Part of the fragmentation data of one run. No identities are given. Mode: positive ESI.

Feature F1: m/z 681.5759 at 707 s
above 50% of base peak	351.3012,352.2859,359.0295,369.3118,681.5715
20-50%	333.2897,341.0201,355.0692,370.3168
5-20%	221.0805,225.0400,237.2210,239.0948,254.2474,285.0013,299.0619,306.2745,353.2997,356.0777,360.0371,365.3118,368.2816,429.0843,495.2646,496.2647,551.3199,551.3503,552.3213

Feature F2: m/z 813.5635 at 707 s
above 50% of base peak	705.5189,813.5625
20-50%	706.5213,707.5295,809.4653,810.4644,811.4713
5-20%	228.0756,236.0260,237.1659,242.1983,246.1125,254.0892,459.0143,531.3075,576.5065,705.6244,717.4865,723.5756,737.5218,760.5035,768.4728,781.5311,782.5492,783.5345,784.5548,795.5287,811.5361

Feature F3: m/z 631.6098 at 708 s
above 50% of base peak	381.3817,629.4609
20-50%	336.3266,349.1554,353.3531,489.3111
5-20%	190.1285,201.0285,205.1824,281.0484,283.0339,285.0094,285.2687,300.0590,337.3280,350.1653,355.0672,359.0282,364.3625,393.3341,422.3739,433.1515,433.2662,462.1912,490.3089,506.0000,629.5697,631.6028

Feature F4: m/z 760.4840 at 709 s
above 50% of base peak	760.4853
5-20%	327.2245,413.2017,478.2347
below 5%	185.9887,197.0785,199.1256,215.1628,275.1287,300.1930,339.3070,341.1736,414.2140,418.2555,443.2406,456.2393,484.2692,506.2547,538.3453,593.5069,615.5032,620.5475,650.4545,651.4698,717.4263,745.1646,758.5657,758.6965

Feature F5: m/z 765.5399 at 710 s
above 50% of base peak	762.5876,765.5372
20-50%	441.2318,650.4563,725.4691,733.5128,734.5148,761.4932,762.4975,763.5132,763.5869,763.6185
5-20%	211.0766,217.1516,243.0583,244.1522,326.1708,362.1982,383.2953,427.2253,448.7625,455.2548,631.4203,692.5472,711.5430,718.4408,735.5093,739.1718

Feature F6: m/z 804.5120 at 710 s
above 50% of base peak	683.4199,734.4700,787.4856
20-50%	431.1456,557.2762,684.4301,788.4871,802.6089,804.5001
5-20%	205.0289,284.0352,284.2645,305.0912,458.1500,465.2193,536.2076,579.3440,584.2997,637.4968,709.4254,709.4542,734.5471,747.4949,789.4791,790.4990,800.5082,800.7661,801.6321

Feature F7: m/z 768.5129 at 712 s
above 50% of base peak	725.4634
20-50%	627.4976,711.5217,726.4731,765.5447
5-20%	198.9867,241.1321,336.3095,359.2863,381.2943,456.2677,475.2297,583.3784,606.5097,708.4327,712.5270,713.5250,725.5320,727.4753,733.4977,735.5819,753.5876,764.5827,765.4773,766.4542,766.5605,766.7776,768.5057

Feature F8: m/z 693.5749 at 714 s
above 50% of base peak	377.3146,395.3252,549.4876,550.4903,690.5424
20-50%	359.3034,378.3034,396.3275,691.5547,693.5764
5-20%	237.2207,239.2387,280.2646,282.2781,311.2576,379.3013,391.2922,392.2942,413.3341,551.4908,575.4592,576.4710,577.4652,689.5421
below 5%	245.2245,298.2744,331.3085,673.5209

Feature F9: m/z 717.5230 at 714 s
above 50% of base peak	575.5014
20-50%	576.5065,715.5606
5-20%	280.2637,577.5073,601.4746
below 5%	219.2124,237.2190,238.2289,311.2539,339.2926,417.3253,573.4714,574.4842,602.4811,671.4401

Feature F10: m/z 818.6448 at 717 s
above 50% of base peak	706.5253,760.4865,761.4956
20-50%	551.3273,575.4953,664.9426,707.4963,709.5117,814.5614,815.0175,815.5579
5-20%	258.1365,284.9653,286.1778,309.2728,333.1233,419.4718,453.2544,534.1942,549.4020,571.3021,576.3876,635.5320,698.4398,708.4971,783.5197,801.5015,806.3500

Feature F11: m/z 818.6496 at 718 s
above 50% of base peak	760.4877,761.4882,818.6535
20-50%	706.5233,707.5277
5-20%	263.1645,268.2689,295.1607,306.1295,353.3013,418.2565,426.2979,478.2509,513.2875,583.9050,595.4366,661.3661,691.5005,708.5451,714.4710,762.4980,782.5204,788.6486,801.4845,813.3769,814.5938,816.0422,816.7289

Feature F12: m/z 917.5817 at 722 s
above 50% of base peak	551.2617,552.2649,639.2806,917.5762
20-50%	640.2904
5-20%	177.1416,260.0545,266.1876,307.2656,337.2147,356.8377,417.1967,417.2684,486.2078,553.2567,602.3401,607.2620,636.3062,641.2855,767.0467,768.5524,830.5751,831.5752,857.5507,885.5496,886.5368,887.5976,916.0117

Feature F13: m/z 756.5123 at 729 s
above 50% of base peak	184.0741,711.4500,713.4705
20-50%	381.3026,441.2378,615.4962,619.5294,712.4602,714.4704,756.5164
5-20%	265.2523,308.2867,339.2892,345.2794,355.2859,442.2428,475.1868,575.4995,576.5042,591.4971,592.5018,593.4951,613.4865,614.4799,616.5105,715.4769,753.5175,754.4995

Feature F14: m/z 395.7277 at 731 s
above 50% of base peak	271.9839
20-50%	217.9565,244.9521,273.9842,274.9770,349.0309
5-20%	200.9307,213.9432,215.9539,217.1939,225.8737,227.0567,232.0585,235.9943,245.9686,247.9170,252.9724,254.9723,255.9653,265.1873,266.9865,269.1219,272.9896,280.9900,320.9991,322.0363,346.0479,363.0447

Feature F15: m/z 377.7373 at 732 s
above 50% of base peak	200.1026,228.9762,235.8537,235.9339,235.9742,237.0182,240.1973,273.9782,275.9718,308.8561,315.7721,331.2133,360.2501,366.3357
20-50%	202.1052,210.9736,219.9389,226.9599,227.9618,232.9304,256.9697,260.8826,299.2376,330.8199,333.0364,339.2176,355.1864,368.3454

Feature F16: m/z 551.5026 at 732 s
above 50% of base peak	551.5000
20-50%	256.9647,290.0387,306.9333,310.9771,320.8582,321.1945,325.2675,368.8555,386.9097,411.8406,415.9811,418.8579,419.9750,424.9805,429.9928,432.4580,453.9747,471.9865,476.1933,479.1829,479.9600,482.0865,486.7890,502.3070,509.9869,524.1318,536.2362

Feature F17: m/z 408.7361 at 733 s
above 50% of base peak	195.9303,228.9430,271.9874,335.0146,337.1861
20-50%	197.9354,199.9243,209.0836,210.9678,211.0807,213.9579,214.9208,231.9699,232.9715,293.9845,308.0310,309.9872,337.1125,338.1858,340.2280,351.0172,356.1948,359.0248,379.0585,384.0578,385.2788,387.1809,403.1243

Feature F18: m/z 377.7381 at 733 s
above 50% of base peak	192.9574,228.9771
20-50%	176.8941,193.9612,198.0717,198.8515,208.8610,210.9648,212.0004,212.8331,215.9957,216.8866,232.9326,246.9912,260.9363,281.0577,306.8081,311.1356,311.3238,312.1985,317.1476,322.2104,329.2069,339.2260,340.2491,357.2248,369.7989,374.1063

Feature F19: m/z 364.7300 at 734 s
above 50% of base peak	192.9563,210.9657,217.8524,286.3415
20-50%	194.9566,202.1086,205.0956,228.9779,232.9246,246.9673,248.8835,250.9864,258.8125,295.0760,296.1923,311.1891,319.2024,329.1983,331.2106,352.1687,357.0210
5-20%	289.2049

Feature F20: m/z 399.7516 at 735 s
above 50% of base peak	189.0310,197.9801,203.1055,210.9724,214.9237,230.8627,244.9524,250.9297,271.9751,284.1842,287.8166,305.7650,309.1502,318.8386,319.1972,320.1916,321.1938,322.2067,325.7998,344.0829,347.1795,349.0873,357.2384,358.0157,371.0852,381.2896,383.1351,388.2003

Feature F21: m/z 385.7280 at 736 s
above 50% of base peak	174.9510,208.9253,209.1257,210.9708,213.9624,220.8649,228.9811,297.2206,327.1655,357.2226,375.1588
20-50%	193.9613,214.9143,217.9540,226.9366,232.8690,246.9924,274.8220,290.7703,292.1294,292.8363,307.1310,308.8824,329.2082,329.7889,331.0249,335.1898,376.1621

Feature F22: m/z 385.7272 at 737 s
above 50% of base peak	206.9010,213.9597,230.9915,246.9832,263.8928,287.3177,327.1644,363.2804,379.0664
20-50%	192.9511,216.0035,228.9828,231.9689,238.9146,239.0497,240.9084,272.9895,291.0169,297.8366,309.1266,312.2610,322.3007,330.7639,335.1932,337.1763,348.9930,353.1868,364.8440

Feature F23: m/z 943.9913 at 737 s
above 50% of base peak	943.9871
5-20%	271.0473,273.0255,305.8885,318.0876,318.8713,351.2383,355.1861,355.2681,360.8654,362.8831,411.0131,520.7675,577.7167,610.9539,637.0872,664.4427,665.0876,683.5445,683.6555,733.4191,764.0184,779.8675,785.8928,794.6593,814.5976,828.2891,849.5359

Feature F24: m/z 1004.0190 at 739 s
above 50% of base peak	943.9869
20-50%	230.8871,809.8925,850.4215
5-20%	250.9412,273.8800,335.8538,410.1768,467.7862,468.8613,565.5534,576.5156,609.2375,652.5966,659.0126,660.3065,676.7805,683.5963,751.9581,773.0560,792.1873,831.4210,838.5412,881.9487,921.9803,944.0735,944.9719,945.0533

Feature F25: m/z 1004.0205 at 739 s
above 50% of base peak	943.9917
20-50%	652.7143
5-20%	219.1709,250.9364,290.9152,401.8873,418.9088,448.7275,502.8285,513.0477,526.4256,588.2817,604.5439,624.3820,662.1522,699.3600,748.5466,794.1782,847.2026,866.2767,898.9448,922.0433,944.9956,978.0264,988.5129,998.4921,1001.9900,1002.0294

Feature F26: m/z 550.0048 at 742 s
above 50% of base peak	189.9917,204.9441,206.9249,230.8909,278.8622,352.1853,358.8029,359.9234,370.7561,390.7088,395.4760,413.9353,420.7354,421.4615,433.9431,437.3220,442.7916,442.9765,447.2003,462.9705,477.2386,481.2293,489.0284,490.2972,493.7444,501.6885,508.0052,545.9589

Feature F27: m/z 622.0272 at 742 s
above 50% of base peak	622.0304
5-20%	281.1431,303.8490,322.3573,330.0666,337.7455,391.9972,393.9825,408.7016,421.0298,423.7479,433.2163,441.7572,462.2386,469.1919,475.2100,481.7413,481.8513,525.1850,532.7596,533.4257,533.8939,535.2476,539.9988,555.7428,558.0366,578.7419,587.3645

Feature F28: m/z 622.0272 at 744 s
above 50% of base peak	622.0355
5-20%	209.1895,212.9131,216.9272,303.8045,332.8538,349.9152,371.9659,376.8871,393.7913,410.8220,440.7658,447.6679,448.8552,452.4859,475.9950,477.9861,483.8303,490.8024,493.2271,507.4672,511.7350,539.9997,541.7084,558.0096,558.0466,577.2856,619.2194

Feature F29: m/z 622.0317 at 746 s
above 50% of base peak	622.0247
5-20%	191.0333,269.9327,341.4062,347.8229,382.8347,390.7231,395.9748,415.9818,422.4914,427.4435,434.8723,445.8053,450.9454,454.8891,466.2750,473.7461,479.8672,496.8067,497.7265,502.2780,503.8820,533.9152,540.0035,543.2621,558.0042,579.6547,610.3160

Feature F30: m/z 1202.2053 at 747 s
above 50% of base peak	281.2118,944.0040
20-50%	175.0351,615.8252,647.5312,922.0156,942.5325,944.9912
5-20%	279.9062,280.1922,405.0220,442.8071,485.9690,499.0182,574.1808,639.3280,735.2376,896.5040,900.7241,923.0524,932.5591,953.0074,982.6554,990.3030,1043.5067,1107.0308,1117.0419,1187.8497

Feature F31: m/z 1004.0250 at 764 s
above 50% of base peak	943.9869
20-50%	944.0630
5-20%	562.7314,584.9661,602.7158,608.6805,622.4570,654.6470,673.2880,684.9257,693.9016,735.6773,744.8846,765.9370,783.8134,805.1631,806.4635,829.7795,843.6484,844.7025,850.4569,922.0219,922.0613,931.0491,944.9662,945.1148,945.2535,962.8598

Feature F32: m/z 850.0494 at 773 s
above 50% of base peak	808.0029
5-20%	248.9692,430.8019,510.7148,563.0039,583.9901,588.4477,599.6242,616.4519,616.9567,808.9877,809.0273
below 5%	235.0981,267.1268,458.8495,570.0048,577.0631,607.7097,652.8820,698.9921,719.5705,759.0096,782.5975,807.9081,810.0092,819.3808,837.5907

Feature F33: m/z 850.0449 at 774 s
above 50% of base peak	808.0078
5-20%	243.9431,284.9873,372.1027,396.9211,450.8802,494.8598,500.9948,524.9085,534.9133,550.7657,569.9218,586.8282,589.3311,595.4304,599.4284,612.0580,626.3416,642.7963,644.2037,686.5648,695.9816,713.9878,752.8088,808.1162,808.9782,810.0081,822.2828

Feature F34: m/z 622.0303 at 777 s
above 50% of base peak	622.0283
20-50%	540.0063
5-20%	176.1555,252.9215,283.9075,331.9710,332.9997,341.9650,389.9067,392.0298,393.9602,395.0544,436.8827,477.9924,511.2444,513.1119,558.0226,562.8379,569.7853,602.0381
below 5%	276.8312,334.8771,448.7828,457.9756

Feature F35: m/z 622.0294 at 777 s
above 50% of base peak	622.0293
5-20%	271.1214,283.0004,330.9651,379.2526,385.0105,389.9911,417.3301,442.3750,455.9864,475.9950,477.8696,479.1757,481.1102,486.8236,491.8780,519.4235,536.7689,540.0212,559.0167,570.9630,615.1179
below 5%	468.0642

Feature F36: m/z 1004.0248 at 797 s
above 50% of base peak	943.9950
20-50%	430.8499,944.9985
5-20%	353.0914,484.8764,500.9031,551.8784,554.9411,605.1785,610.6964,672.9832,709.9787,724.0167,726.7281,760.0068,764.0560,797.6497,809.9662,810.7178,815.7500,850.7267,930.8331,934.5983,945.3652,945.9937,947.8441
below 5%	267.1352,810.2956

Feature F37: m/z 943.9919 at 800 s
above 50% of base peak	943.9886
5-20%	281.2119,358.8118,396.9084,493.9127,525.9930,544.6448,546.8084,566.8084,592.6106,632.7607,644.0220,660.5694,666.9635,687.0407,702.4480,705.6487,705.9166,728.8877,738.0060,741.7562,749.8563,762.8150,764.7850,768.7421,803.3870,818.0225,903.0465

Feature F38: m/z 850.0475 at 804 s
above 50% of base peak	808.0038
20-50%	809.0234
5-20%	303.9329,304.9756,396.9471,464.7583,488.8262,541.1088,547.8513,548.8004,553.1766,600.7866,606.0723,608.8242,672.2291,674.7701,676.0146,809.6917,810.0172,811.0061
below 5%	636.8049,676.6003,733.9160

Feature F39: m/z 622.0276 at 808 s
above 50% of base peak	622.0339
20-50%	477.9859,540.0016
5-20%	311.8077,336.9655,337.0952,341.0739,343.1915,374.8706,390.0649,402.9359,413.2580,446.8227,446.8475,447.0146,451.4957,456.9810,461.7331,468.4076,478.5473,479.9409,482.6973,487.1853,490.8390,546.9180
below 5%	391.1552,500.8555,559.0157

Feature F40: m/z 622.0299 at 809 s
above 50% of base peak	622.0314
20-50%	540.0313
5-20%	262.0606,310.9337,349.9276,362.9625,374.7589,399.8700,428.9316,441.0067,469.8913,475.9927,486.9112,493.8303,517.9936,545.1746,558.0116,558.0478,617.9118
below 5%	387.1723,415.9732,511.1692

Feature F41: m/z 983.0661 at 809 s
above 50% of base peak	922.0106
20-50%	923.0129
5-20%	281.2102,429.0901,464.5168,477.1825,528.9248,582.0501,617.6630,627.8226,655.9681,721.1096,726.5131,729.6551,763.6340,778.6189,782.9644,790.8413,795.8835,805.4229,858.8146,870.6888,928.2913,943.9739,945.9986,972.4792,980.0758
below 5%	758.5563

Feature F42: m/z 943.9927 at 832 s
above 50% of base peak	943.9910
5-20%	169.0501,364.2935,424.9399,646.8594,650.5895,670.8688,764.6685,811.8401,828.7509,834.7382,922.0107
below 5%	404.0362,421.0168,472.8111,520.8771,670.5292,670.9564,751.1099,756.0159,773.7504,810.2430,822.6092,862.5226

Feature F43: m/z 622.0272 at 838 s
above 50% of base peak	622.0264
5-20%	252.2923,307.0623,314.9969,324.8966,332.9969,350.9375,356.8391,358.9772,367.9728,384.7324,408.3718,424.7850,449.8752,467.0550,478.0144,479.0061,499.2246,531.1223,540.0044,540.1869,558.0058
below 5%	444.7764,474.8941,482.4354,485.7951,540.9833,546.7676

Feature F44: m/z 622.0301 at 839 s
above 50% of base peak	622.0326
5-20%	270.9151,312.9425,319.1910,334.9661,360.9409,379.1525,388.8079,388.8800,391.9713,393.9730,398.0070,429.3991,456.8557,477.9762,495.1793,503.7385,540.0079,558.0029
below 5%	298.9844,331.9466,408.9430,452.8256

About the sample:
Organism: Trachymyrmex septentrionalis fungus garden
Mass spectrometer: maXis
Extract: dichloromethane/methanol
Material: fungus garden
Method: C18 reversed phase, ESI, maXis Q-TOF
Dataset: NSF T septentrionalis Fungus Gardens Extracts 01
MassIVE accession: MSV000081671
